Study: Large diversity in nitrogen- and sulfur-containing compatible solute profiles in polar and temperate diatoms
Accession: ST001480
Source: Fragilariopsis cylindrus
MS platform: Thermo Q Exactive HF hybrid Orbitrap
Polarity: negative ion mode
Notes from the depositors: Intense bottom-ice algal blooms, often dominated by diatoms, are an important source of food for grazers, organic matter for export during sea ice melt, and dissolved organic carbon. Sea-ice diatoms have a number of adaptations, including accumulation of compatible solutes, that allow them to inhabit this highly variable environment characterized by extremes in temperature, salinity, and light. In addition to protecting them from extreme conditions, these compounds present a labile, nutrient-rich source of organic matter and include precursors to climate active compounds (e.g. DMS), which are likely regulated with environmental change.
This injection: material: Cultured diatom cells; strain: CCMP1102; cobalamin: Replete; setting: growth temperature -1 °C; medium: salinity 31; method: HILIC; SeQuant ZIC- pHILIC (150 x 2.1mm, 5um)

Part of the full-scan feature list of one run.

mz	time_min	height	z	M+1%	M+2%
111.019	0.90	1.3e5	-	-	-
60.869	0.91	4.6e5	-	-	-
123.055	0.96	4.5e5	-	-	-
210.078	0.96	2.2e5	-	-	-
60.973	0.96	1.8e5	-	-	-
101.023	0.98	1.0e5	-	-	-
171.011	0.99	4.1e5	-	-	-
102.055	0.99	2.1e5	-	-	-
227.476	1.01	2.0e5	-	-	-
293.177	1.01	1.2e5	-	-	-
61.027	1.02	3.0e5	-	-	-
61.005	1.06	2.9e5	-	-	-
72.992	1.06	1.8e5	-	-	-
74.993	1.06	1.4e5	-	-	-
169.098	1.06	1.1e5	-	-	-
167.057	1.07	1.1e5	-	-	-
60.869	1.09	5.5e5	-	-	-
227.473	1.09	2.1e5	-	-	-
60.967	1.10	6.4e5	-	-	-
61.115	1.10	5.4e5	-	-	-
89.023	1.10	1.4e5	-	-	-
138.019	1.10	8.6e4	-	-	-
109.941	1.12	1.1e5	-	-	-
110.035	1.13	1.3e5	-	-	-
146.965	1.15	4.6e5	-	-	-
60.973	1.15	2.2e5	-	-	-
336.328	1.15	1.1e5	-	-	-
115.039	1.15	7.7e4	-	-	-
118.040	1.16	2.2e5	-	-	-
131.035	1.16	2.1e5	-	-	-
163.062	1.16	2.1e5	-	-	-
157.051	1.16	2.0e5	-	-	-
150.066	1.16	1.9e5	-	-	-
227.470	1.16	1.6e5	-	-	-
124.051	1.16	1.4e5	-	-	-
61.006	1.18	2.0e5	-	-	-
146.024	1.18	9.6e4	-	-	-
121.051	1.19	2.4e5	-	-	-
61.010	1.19	1.5e5	-	-	-
60.967	1.21	7.0e5	-	-	-
136.891	1.21	9.4e4	-	-	-
138.910	1.24	9.1e4	-	-	-
145.051	1.30	4.4e5	-	-	-
61.027	1.30	2.8e5	-	-	-
84.008	1.30	1.9e5	-	-	-
88.039	1.30	1.6e5	-	-	-
214.080	1.32	3.3e5	-	-	-
227.468	1.32	2.1e5	-	-	-
210.059	1.33	4.0e5	-	-	-
60.979	1.33	2.8e5	-	-	-
118.926	1.33	1.5e5	-	-	-
283.637	1.33	1.4e5	-	-	-
293.176	1.35	9.7e4	-	-	-
87.008	1.37	1.1e5	-	-	-
60.957	1.40	2.1e5	-	-	-
206.163	1.41	1.2e5	-	-	-
72.992	1.41	1.1e5	-	-	-
146.024	1.41	8.8e4	-	-	-
60.957	1.43	3.0e5	-	-	-
111.019	1.46	1.1e5	-	-	-
145.051	1.50	6.2e5	-	-	-
92.024	1.50	5.4e5	-	-	-
108.056	1.50	2.3e5	-	-	-
227.201	1.50	2.0e5	-	-	-
134.071	1.50	1.7e5	-	-	-
61.010	1.50	1.6e5	-	-	-
60.973	1.50	1.4e5	-	-	-
95.024	1.52	2.2e5	-	-	-
80.011	1.54	1.1e5	-	-	-
115.003	1.54	9.5e4	-	-	-
60.869	1.55	4.8e5	-	-	-
61.115	1.55	4.4e5	-	-	-
60.978	1.55	3.6e5	-	-	-
227.464	1.55	2.0e5	-	-	-
325.185	1.55	1.9e5	-	-	-
61.028	1.55	1.9e5	-	-	-
114.935	1.57	6.0e5	-	-	-
61.027	1.57	2.5e5	-	-	-
206.163	1.57	1.3e5	-	-	-
74.993	1.57	1.0e5	-	-	-
130.040	1.60	4.3e5	-	-	-
114.055	1.60	1.2e5	-	-	-
65.013	1.61	7.2e5	-	-	-
145.051	1.61	6.5e5	-	-	-
121.051	1.61	5.0e5	-	-	-
163.062	1.61	4.4e5	-	-	-
133.051	1.61	4.3e5	-	-	-
150.066	1.61	4.2e5	-	-	-
123.055	1.61	4.0e5	-	-	-
136.051	1.61	4.0e5	-	-	-
148.051	1.61	3.7e5	-	-	-
110.035	1.61	3.7e5	-	-	-
118.040	1.61	3.6e5	-	-	-
107.024	1.61	3.5e5	-	-	-
147.067	1.61	3.5e5	-	-	-
171.067	1.61	3.2e5	-	-	-
124.051	1.61	2.8e5	-	-	-
162.067	1.61	2.2e5	-	-	-
173.083	1.61	1.8e5	-	-	-
239.140	1.66	1.2e5	-	-	-
60.957	1.67	2.9e5	-	-	-
297.153	1.67	1.9e5	-	-	-
109.941	1.69	1.1e5	-	-	-
61.027	1.70	2.8e5	-	-	-
61.016	1.72	5.6e5	-	-	-
100.984	1.72	1.7e5	-	-	-
91.021	1.75	1.3e5	-	-	-
118.992	1.77	6.7e5	-	-	-
227.201	1.78	2.2e5	-	-	-
293.176	1.80	5.7e5	-	-	-
226.186	1.80	1.9e5	-	-	-
146.024	1.80	1.2e5	-	-	-
295.191	1.81	2.3e5	-	-	-
202.186	1.83	1.8e5	-	-	-
187.134	1.83	1.5e5	-	-	-
65.013	1.84	6.6e5	-	-	-
92.024	1.84	6.4e5	-	-	-
333.208	1.84	6.3e5	-	-	-
120.056	1.84	5.8e5	-	-	-
60.869	1.84	5.2e5	-	-	-
145.051	1.84	5.1e5	-	-	-
133.051	1.84	4.6e5	-	-	-
105.045	1.84	4.5e5	-	-	-
130.040	1.84	4.5e5	-	-	-
136.051	1.84	4.1e5	-	-	-
82.029	1.84	4.1e5	-	-	-
131.035	1.84	3.7e5	-	-	-
148.051	1.84	3.7e5	-	-	-
68.013	1.84	3.5e5	-	-	-
186.078	1.84	3.3e5	-	-	-
159.067	1.84	3.3e5	-	-	-
124.051	1.84	3.2e5	-	-	-
111.055	1.84	3.2e5	-	-	-
118.040	1.84	3.1e5	-	-	-
122.035	1.84	3.0e5	-	-	-
157.051	1.84	2.6e5	-	-	-
297.171	1.84	1.9e5	-	-	-
401.088	1.84	1.8e5	-	-	-
206.163	1.84	1.0e5	-	-	-
185.154	1.86	4.8e5	-	-	-
311.187	1.87	4.6e5	-	-	-
117.928	1.87	3.3e5	-	-	-
263.166	1.87	3.0e5	-	-	-
227.462	1.87	2.1e5	-	-	-
61.008	1.87	1.5e5	-	-	-
355.249	1.89	5.5e5	-	-	-
209.095	1.89	4.4e5	-	-	-
61.027	1.89	2.5e5	-	-	-
354.234	1.89	2.5e5	-	-	-
115.003	1.89	1.3e5	-	-	-
169.098	1.89	1.1e5	-	-	-
173.118	1.90	4.2e5	-	-	-
349.202	1.90	4.2e5	-	-	-
233.155	1.90	1.2e5	-	-	-
331.192	1.92	1.8e5	-	-	-
183.004	1.92	1.5e5	-	-	-
129.055	1.92	9.3e4	-	-	-
89.023	1.92	9.0e4	-	-	-
353.234	1.94	2.9e5	-	-	-
283.637	1.94	1.2e5	-	-	-
114.055	1.94	1.1e5	-	-	-
305.176	1.94	9.8e4	-	-	-
309.207	1.95	6.2e5	1	21	-
61.011	1.95	1.8e5	-	-	-
115.039	1.95	1.0e5	-	-	-
199.134	1.97	1.9e5	-	-	-
172.142	1.97	1.7e5	-	-	-
60.975	1.97	1.3e5	-	-	-
159.102	1.98	1.8e5	-	-	-
307.192	1.98	1.7e5	-	-	-
72.992	1.98	1.4e5	-	-	-
352.221	2.00	3.1e5	-	-	-
201.149	2.00	1.9e5	-	-	-
207.102	2.00	1.6e5	-	-	-
124.051	2.00	1.3e5	-	-	-
111.055	2.00	1.2e5	-	-	-
60.973	2.01	1.5e5	-	-	-
112.984	2.03	3.5e5	-	-	-
99.925	2.03	1.2e5	-	-	-
187.134	2.03	1.2e5	-	-	-
167.057	2.03	1.2e5	-	-	-
213.074	2.04	2.9e5	-	-	-
214.080	2.04	2.6e5	-	-	-
134.035	2.04	2.0e5	-	-	-
155.071	2.04	1.7e5	-	-	-
239.140	2.04	1.6e5	-	-	-
68.013	2.04	1.4e5	-	-	-
283.629	2.04	1.2e5	-	-	-
91.029	2.06	4.4e5	-	-	-
356.250	2.06	3.5e5	-	-	-
61.004	2.06	2.5e5	-	-	-
61.017	2.06	2.4e5	-	-	-
148.051	2.06	1.8e5	-	-	-
223.134	2.06	1.4e5	-	-	-
181.087	2.06	1.2e5	-	-	-
95.024	2.06	1.1e5	-	-	-
61.027	2.07	2.8e5	-	-	-
243.081	2.07	1.5e5	-	-	-
185.118	2.07	1.2e5	-	-	-
145.086	2.09	1.8e5	-	-	-
